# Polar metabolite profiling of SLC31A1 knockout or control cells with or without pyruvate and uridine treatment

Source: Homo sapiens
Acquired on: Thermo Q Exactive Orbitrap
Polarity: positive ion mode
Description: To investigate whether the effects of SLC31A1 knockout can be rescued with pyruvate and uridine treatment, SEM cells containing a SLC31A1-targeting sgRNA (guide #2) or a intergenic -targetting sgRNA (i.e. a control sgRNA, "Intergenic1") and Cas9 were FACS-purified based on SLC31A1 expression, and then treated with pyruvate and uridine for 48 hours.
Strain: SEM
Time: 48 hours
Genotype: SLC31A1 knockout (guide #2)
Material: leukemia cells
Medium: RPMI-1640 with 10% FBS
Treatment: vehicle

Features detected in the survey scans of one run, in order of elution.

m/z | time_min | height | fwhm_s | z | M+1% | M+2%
267.097 | 9.17 | 9.9e4 | 9 | - | - | -
235.634 | 9.17 | 9.6e4 | 6 | - | - | -
139.050 | 9.17 | 9.2e4 | 28 | - | - | -
259.042 | 9.17 | 8.7e4 | 9 | - | - | -
320.097 | 9.17 | 7.6e4 | 10 | - | - | -
449.103 | 9.17 | 7.5e4 | 22 | - | - | -
262.103 | 9.17 | 7.4e4 | 9 | - | - | -
480.114 | 9.17 | 7.1e4 | 10 | - | - | -
182.045 | 9.17 | 5.9e4 | 9 | - | - | -
344.096 | 9.17 | 5.8e4 | 12 | - | - | -
261.071 | 9.17 | 5.7e4 | 13 | - | - | -
144.066 | 9.19 | 4.0e5 | 19 | - | - | -
164.055 | 9.19 | 3.1e5 | 15 | - | - | -
410.128 | 9.19 | 3.0e5 | 36 | - | - | -
363.052 | 9.19 | 2.2e5 | 13 | - | - | -
407.080 | 9.19 | 2.0e5 | 19 | - | - | -
185.056 | 9.19 | 1.7e5 | 9 | - | - | -
346.112 | 9.19 | 1.3e5 | 30 | - | - | -
409.096 | 9.19 | 1.0e5 | 31 | - | - | -
323.144 | 9.19 | 9.2e4 | 15 | - | - | -
421.334 | 9.19 | 8.2e4 | 19 | - | - | -
301.066 | 9.19 | 7.7e4 | 12 | - | - | -
233.065 | 9.19 | 7.1e4 | 16 | - | - | -
311.108 | 9.19 | 6.6e4 | 6 | - | - | -
291.068 | 9.22 | 3.1e5 | 13 | - | - | -
316.063 | 9.22 | 2.4e5 | 12 | - | - | -
449.089 | 9.22 | 1.8e5 | 18 | - | - | -
473.118 | 9.22 | 1.6e5 | 10 | - | - | -
376.094 | 9.22 | 1.3e5 | 19 | - | - | -
389.069 | 9.22 | 8.6e4 | 19 | - | - | -
480.133 | 9.22 | 7.7e4 | 18 | - | - | -
323.107 | 9.24 | 3.5e5 | 19 | - | - | -
444.133 | 9.24 | 2.1e5 | 44 | - | - | -
369.052 | 9.24 | 1.6e5 | 28 | - | - | -
361.075 | 9.24 | 8.3e4 | 18 | - | - | -
299.072 | 9.24 | 7.1e4 | 7 | - | - | -
190.050 | 9.24 | 7.1e4 | 15 | - | - | -
458.149 | 9.24 | 5.7e4 | 10 | - | - | -
361.182 | 9.27 | 3.6e5 | 15 | - | - | -
128.071 | 9.27 | 8.5e4 | 19 | - | - | -
